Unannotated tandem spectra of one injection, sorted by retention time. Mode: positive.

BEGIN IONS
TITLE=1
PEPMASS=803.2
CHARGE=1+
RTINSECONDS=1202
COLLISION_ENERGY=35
347.1 100
479.1 27
641.1 17
389.1 15
332.1 11
509.0 9
670.9 9
491.1 5
END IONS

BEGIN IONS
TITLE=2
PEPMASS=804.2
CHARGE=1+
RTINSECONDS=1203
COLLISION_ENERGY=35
347.1 100
479.0 19
389.1 14
670.8 13
332.2 11
640.9 11
508.9 8
491.1 4
END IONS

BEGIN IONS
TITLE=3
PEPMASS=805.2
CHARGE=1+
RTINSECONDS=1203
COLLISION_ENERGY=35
347.2 100
349.2 99
348.2 78
480.1 44
642.8 38
479.1 34
390.2 31
389.1 29
481.2 29
391.2 25
358.9 23
794.9 22
787.6 20
786.7 16
END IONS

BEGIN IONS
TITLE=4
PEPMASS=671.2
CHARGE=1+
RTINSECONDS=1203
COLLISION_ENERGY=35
347.1 100
508.9 6
332.1 6
END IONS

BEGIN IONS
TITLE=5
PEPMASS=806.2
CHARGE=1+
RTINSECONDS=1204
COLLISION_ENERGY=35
348.1 100
349.2 64
672.9 31
482.3 30
762.3 28
511.3 27
715.2 25
788.7 25
626.2 22
347.1 22
345.3 21
512.2 20
392.4 19
558.2 17
END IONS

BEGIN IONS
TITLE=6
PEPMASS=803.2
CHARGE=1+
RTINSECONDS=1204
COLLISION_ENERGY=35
347.1 100
479.0 21
389.2 16
508.9 13
332.1 12
641.0 11
670.9 10
491.1 5
END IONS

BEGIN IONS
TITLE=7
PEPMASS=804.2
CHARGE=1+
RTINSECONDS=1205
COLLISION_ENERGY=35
347.1 100
479.0 17
670.8 13
389.1 12
641.0 11
332.2 11
508.9 10
491.2 4
END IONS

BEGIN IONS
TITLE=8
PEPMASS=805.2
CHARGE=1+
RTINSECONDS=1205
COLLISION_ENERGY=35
348.1 100
347.1 75
349.0 42
479.2 41
768.2 31
794.8 29
708.5 27
480.2 23
511.2 20
654.7 19
332.1 18
673.0 16
730.8 14
672.3 13
END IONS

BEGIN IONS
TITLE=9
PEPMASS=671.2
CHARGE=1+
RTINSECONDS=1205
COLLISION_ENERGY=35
347.1 100
509.0 7
332.2 4
END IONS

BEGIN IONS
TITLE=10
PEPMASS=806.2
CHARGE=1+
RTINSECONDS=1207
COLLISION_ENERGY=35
348.1 100
347.0 69
391.0 41
350.3 37
739.8 37
685.4 34
644.4 32
716.0 30
684.1 26
536.2 25
510.1 24
641.9 23
788.2 23
334.2 20
END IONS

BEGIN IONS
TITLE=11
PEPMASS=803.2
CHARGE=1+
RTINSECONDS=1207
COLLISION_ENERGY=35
347.1 100
389.1 32
479.2 31
641.0 18
670.9 14
332.2 12
509.1 11
491.1 6
359.1 4
331.0 4
729.3 4
END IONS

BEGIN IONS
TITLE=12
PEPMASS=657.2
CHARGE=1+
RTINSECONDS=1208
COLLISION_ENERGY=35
333.0 100
495.0 8
318.0 5
END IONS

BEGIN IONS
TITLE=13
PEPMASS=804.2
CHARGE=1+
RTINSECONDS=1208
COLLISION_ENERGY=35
347.1 100
348.1 30
479.0 23
332.0 15
389.1 14
641.2 11
480.2 10
670.7 8
509.1 6
642.2 6
510.1 6
491.1 6
389.9 5
671.7 5
END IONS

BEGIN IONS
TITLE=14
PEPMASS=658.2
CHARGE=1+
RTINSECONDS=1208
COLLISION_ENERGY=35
334.0 100
333.1 80
495.9 10
319.1 6
495.0 5
318.2 5
END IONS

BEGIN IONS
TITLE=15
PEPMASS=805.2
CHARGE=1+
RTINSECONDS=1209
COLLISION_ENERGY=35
347.0 100
348.1 49
349.1 48
389.1 19
672.4 17
332.0 15
787.2 13
730.0 12
333.1 12
642.9 11
390.0 9
788.1 9
509.4 8
391.3 7
END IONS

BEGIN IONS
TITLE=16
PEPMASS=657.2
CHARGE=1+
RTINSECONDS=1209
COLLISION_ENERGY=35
333.0 100
495.1 7
318.1 4
END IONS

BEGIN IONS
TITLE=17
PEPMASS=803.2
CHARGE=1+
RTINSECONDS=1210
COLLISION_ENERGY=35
347.1 100
479.1 15
389.2 14
332.1 12
670.9 10
641.0 6
491.1 5
508.7 4
END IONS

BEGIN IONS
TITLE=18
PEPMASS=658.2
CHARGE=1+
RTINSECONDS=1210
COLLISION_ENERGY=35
334.2 100
333.1 93
495.9 18
478.3 6
319.0 5
494.8 4
318.0 4
END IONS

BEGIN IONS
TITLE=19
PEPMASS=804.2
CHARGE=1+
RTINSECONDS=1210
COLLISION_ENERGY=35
347.1 100
348.1 83
480.2 26
729.5 20
390.2 17
389.0 16
332.0 14
333.2 13
730.4 13
510.2 13
479.1 10
671.8 9
641.6 7
715.6 7
END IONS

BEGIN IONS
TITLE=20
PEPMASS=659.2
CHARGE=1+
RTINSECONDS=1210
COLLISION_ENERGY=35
333.1 100
335.1 90
334.1 84
497.0 17
496.2 6
320.0 4
318.2 4
319.1 3
495.0 3
END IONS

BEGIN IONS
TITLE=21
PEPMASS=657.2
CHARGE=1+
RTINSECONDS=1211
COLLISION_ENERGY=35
333.1 100
495.0 6
318.2 5
END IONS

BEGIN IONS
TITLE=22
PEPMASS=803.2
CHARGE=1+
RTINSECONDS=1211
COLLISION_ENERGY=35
347.1 100
332.1 13
641.0 11
509.0 11
670.9 10
479.0 9
389.2 8
END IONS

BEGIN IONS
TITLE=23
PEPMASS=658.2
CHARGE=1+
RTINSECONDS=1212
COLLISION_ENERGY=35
334.1 100
333.1 86
496.0 9
319.2 7
495.1 6
318.0 4
END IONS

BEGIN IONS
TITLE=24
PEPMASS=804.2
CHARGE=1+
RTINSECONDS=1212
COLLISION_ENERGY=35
347.1 100
348.2 96
672.6 17
479.7 17
671.6 16
729.4 16
390.2 14
332.0 10
480.3 8
715.2 8
642.1 8
725.9 8
509.0 7
333.2 7
END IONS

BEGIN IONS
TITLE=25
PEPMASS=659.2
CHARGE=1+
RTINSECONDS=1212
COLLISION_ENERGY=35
335.2 100
333.0 94
334.1 89
496.3 13
497.2 13
641.2 8
320.1 8
318.0 5
319.1 4
479.2 4
477.3 3
END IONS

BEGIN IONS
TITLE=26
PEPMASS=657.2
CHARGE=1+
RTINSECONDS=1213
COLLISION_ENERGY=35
333.1 100
494.9 8
318.0 4
END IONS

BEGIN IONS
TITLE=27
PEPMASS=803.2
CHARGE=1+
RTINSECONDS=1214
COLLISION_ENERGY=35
347.1 100
332.2 12
389.2 10
479.1 8
670.7 8
509.1 6
640.9 5
785.2 4
END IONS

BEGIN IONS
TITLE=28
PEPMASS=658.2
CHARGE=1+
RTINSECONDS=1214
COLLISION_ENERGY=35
334.1 100
333.1 81
496.0 12
319.0 4
318.1 4
494.9 3
END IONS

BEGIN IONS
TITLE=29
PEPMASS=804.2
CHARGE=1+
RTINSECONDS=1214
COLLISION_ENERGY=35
348.1 100
347.1 91
389.2 28
729.5 27
332.1 25
390.2 22
641.1 21
479.4 20
672.8 19
690.0 15
793.9 15
510.2 13
509.3 13
671.9 10
END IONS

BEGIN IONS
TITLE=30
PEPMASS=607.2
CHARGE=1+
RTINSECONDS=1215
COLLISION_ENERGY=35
395.2 100
363.2 9
396.4 5
END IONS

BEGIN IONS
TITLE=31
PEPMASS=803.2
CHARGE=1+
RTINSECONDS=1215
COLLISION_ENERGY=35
347.2 100
670.9 14
641.0 12
508.9 11
479.1 10
389.1 10
332.2 10
781.2 4
564.1 3
END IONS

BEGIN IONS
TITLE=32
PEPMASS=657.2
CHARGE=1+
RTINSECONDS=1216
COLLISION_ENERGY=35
333.1 100
495.0 8
318.0 5
END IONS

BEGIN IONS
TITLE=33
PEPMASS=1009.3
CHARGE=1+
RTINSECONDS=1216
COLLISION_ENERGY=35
943.1 100
920.8 58
976.9 49
513.1 37
835.4 29
933.3 15
991.8 11
847.2 11
599.3 9
END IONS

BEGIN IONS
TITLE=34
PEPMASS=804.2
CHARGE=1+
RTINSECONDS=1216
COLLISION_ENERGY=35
348.2 100
347.2 92
729.6 44
673.1 44
671.9 24
730.3 24
573.5 14
333.2 14
715.4 14
510.4 13
642.1 12
480.1 11
650.0 10
503.1 10
END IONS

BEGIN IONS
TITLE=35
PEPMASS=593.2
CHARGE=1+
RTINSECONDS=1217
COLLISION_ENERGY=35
548.9 100
381.3 68
474.0 65
575.4 61
431.4 59
557.7 57
584.8 54
362.6 49
410.6 47
577.7 47
511.6 45
417.3 43
226.1 41
503.2 33
END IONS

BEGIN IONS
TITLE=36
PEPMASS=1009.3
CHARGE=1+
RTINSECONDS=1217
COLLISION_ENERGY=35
950.8 100
953.2 57
589.5 54
867.8 44
847.2 35
565.2 7
END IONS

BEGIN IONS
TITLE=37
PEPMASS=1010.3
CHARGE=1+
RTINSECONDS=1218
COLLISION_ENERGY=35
989.2 100
995.2 70
966.1 59
993.4 30
958.6 13
554.3 13
992.1 11
802.3 10
428.1 7
421.1 6
506.4 6
550.3 4
END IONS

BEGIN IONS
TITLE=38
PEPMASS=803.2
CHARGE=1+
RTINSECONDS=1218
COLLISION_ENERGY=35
347.1 100
737.4 16
673.0 16
641.0 14
389.2 10
331.9 8
781.2 8
479.2 8
768.5 7
729.3 6
788.9 6
784.4 5
682.5 5
670.9 5
END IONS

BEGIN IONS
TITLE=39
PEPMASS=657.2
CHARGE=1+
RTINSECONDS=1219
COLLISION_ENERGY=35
333.1 100
495.0 6
318.0 5
END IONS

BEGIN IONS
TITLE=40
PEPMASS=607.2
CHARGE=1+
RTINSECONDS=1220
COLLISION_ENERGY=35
395.2 100
363.3 5
396.3 4
589.0 3
END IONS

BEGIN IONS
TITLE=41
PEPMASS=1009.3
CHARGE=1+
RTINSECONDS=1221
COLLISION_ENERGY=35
923.8 100
892.3 87
905.5 42
997.7 31
360.0 22
543.3 19
991.2 18
486.0 18
981.5 17
833.4 17
653.2 12
670.3 8
598.1 6
684.2 6
END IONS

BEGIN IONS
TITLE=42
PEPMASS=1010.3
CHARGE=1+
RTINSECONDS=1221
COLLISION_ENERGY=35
991.8 100
995.3 39
340.1 26
642.0 25
660.4 23
834.3 21
713.4 19
348.3 17
594.1 17
993.4 11
719.8 9
667.2 5
END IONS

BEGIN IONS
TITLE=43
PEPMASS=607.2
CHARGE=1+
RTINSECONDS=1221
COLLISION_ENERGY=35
395.2 100
363.3 9
575.3 5
553.4 4
END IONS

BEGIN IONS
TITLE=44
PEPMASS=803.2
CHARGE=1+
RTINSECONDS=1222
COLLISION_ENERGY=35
347.0 100
780.3 32
787.8 27
389.2 25
737.3 19
729.5 19
785.2 18
641.1 18
786.3 17
670.3 17
781.3 15
787.1 14
336.2 14
777.5 13
END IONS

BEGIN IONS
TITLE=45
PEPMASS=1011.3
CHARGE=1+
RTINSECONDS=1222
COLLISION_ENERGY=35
493.1 100
942.1 72
512.6 72
879.2 47
996.2 42
614.8 41
754.7 30
880.1 26
947.3 24
813.2 22
714.1 21
928.9 21
646.4 11
830.6 10
END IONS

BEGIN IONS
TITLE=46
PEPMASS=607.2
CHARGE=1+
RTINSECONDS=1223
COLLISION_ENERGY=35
395.2 100
363.2 9
396.3 3
575.3 3
END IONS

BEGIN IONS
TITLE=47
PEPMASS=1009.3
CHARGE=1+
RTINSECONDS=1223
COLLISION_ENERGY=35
963.2 100
991.2 91
974.7 59
970.5 36
977.5 35
761.4 35
671.7 34
959.3 30
956.6 23
829.2 23
742.4 23
833.1 21
498.8 5
END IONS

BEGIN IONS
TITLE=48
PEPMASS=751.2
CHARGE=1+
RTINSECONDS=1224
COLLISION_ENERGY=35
559.1 100
325.3 85
323.1 77
291.1 48
311.2 37
541.1 28
522.8 20
347.0 19
341.0 17
365.2 17
671.4 17
733.2 16
620.2 15
335.4 14
END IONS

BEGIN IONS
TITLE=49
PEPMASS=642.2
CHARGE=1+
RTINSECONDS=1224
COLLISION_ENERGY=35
559.2 100
624.3 61
558.3 60
606.9 51
606.3 37
614.2 37
379.1 34
233.2 27
610.3 20
430.3 19
625.6 17
287.4 16
582.4 14
341.2 14
END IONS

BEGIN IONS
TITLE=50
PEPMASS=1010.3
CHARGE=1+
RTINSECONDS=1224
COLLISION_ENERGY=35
820.4 100
906.3 86
953.6 65
995.1 64
749.0 52
848.6 40
802.5 39
877.6 35
395.0 32
506.6 31
978.3 30
491.3 19
835.3 16
594.9 11
END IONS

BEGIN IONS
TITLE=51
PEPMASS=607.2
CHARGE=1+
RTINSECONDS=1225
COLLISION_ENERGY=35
395.2 100
363.3 5
END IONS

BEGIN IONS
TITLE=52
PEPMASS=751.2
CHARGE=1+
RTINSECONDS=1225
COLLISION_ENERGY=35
559.1 100
325.2 63
323.2 40
523.2 23
401.3 21
541.0 20
311.1 19
340.7 12
419.1 11
321.5 9
291.1 9
335.3 8
431.0 8
505.1 7
END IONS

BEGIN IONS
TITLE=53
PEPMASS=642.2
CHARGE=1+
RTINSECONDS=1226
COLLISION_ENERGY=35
624.4 100
606.8 67
614.2 47
558.9 41
379.2 40
557.9 36
449.5 32
464.2 31
475.3 30
430.2 29
610.3 29
497.2 26
421.2 25
605.9 23
END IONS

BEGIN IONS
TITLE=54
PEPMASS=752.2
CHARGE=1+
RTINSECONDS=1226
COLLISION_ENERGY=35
560.1 100
324.2 81
326.1 56
554.4 45
559.0 41
323.1 40
325.2 37
598.9 37
542.3 35
336.2 35
540.8 32
402.3 32
312.2 31
327.4 28
END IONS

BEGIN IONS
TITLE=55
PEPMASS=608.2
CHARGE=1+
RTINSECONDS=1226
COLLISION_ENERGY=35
395.2 100
396.2 39
448.3 13
363.2 8
397.3 4
364.3 3
446.0 3
577.2 3
END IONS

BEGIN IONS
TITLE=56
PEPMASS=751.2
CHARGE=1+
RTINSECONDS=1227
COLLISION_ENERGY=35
559.1 100
323.2 81
541.2 54
325.2 46
311.3 23
523.1 18
733.2 17
291.4 17
347.2 16
419.3 15
341.0 14
505.3 13
401.0 12
377.4 11
END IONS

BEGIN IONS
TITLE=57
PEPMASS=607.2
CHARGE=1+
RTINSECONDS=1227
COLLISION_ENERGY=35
395.3 100
363.1 7
396.4 5
575.2 5
END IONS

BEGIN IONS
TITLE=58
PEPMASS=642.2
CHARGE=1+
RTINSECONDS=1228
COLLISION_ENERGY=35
480.4 100
624.3 93
614.1 34
430.3 28
559.2 24
397.2 18
630.2 17
379.2 17
607.0 17
347.2 15
558.6 14
576.1 14
279.1 14
232.9 13
END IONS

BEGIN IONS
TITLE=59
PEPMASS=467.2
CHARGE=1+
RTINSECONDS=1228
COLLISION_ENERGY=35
207.3 100
449.1 46
291.1 40
224.9 38
347.2 35
189.2 21
329.1 18
356.2 16
337.9 16
431.3 16
149.1 15
301.2 14
161.3 14
447.9 13
END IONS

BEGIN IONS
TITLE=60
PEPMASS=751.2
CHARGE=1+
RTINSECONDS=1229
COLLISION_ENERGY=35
559.0 100
323.2 77
325.1 41
541.0 39
311.1 28
377.2 24
507.1 22
522.9 22
602.5 21
401.3 20
733.3 19
347.2 19
359.2 18
313.2 17
END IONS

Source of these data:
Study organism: Spinacia oleracea
Acquired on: LTQ-FT (Thermo Fisher Scientific)
Sample: tissue: leaf; cultivar: Kanaji; organism: Spinacia oleracea
Data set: Comparison of leaf metabolites among spinach varieties
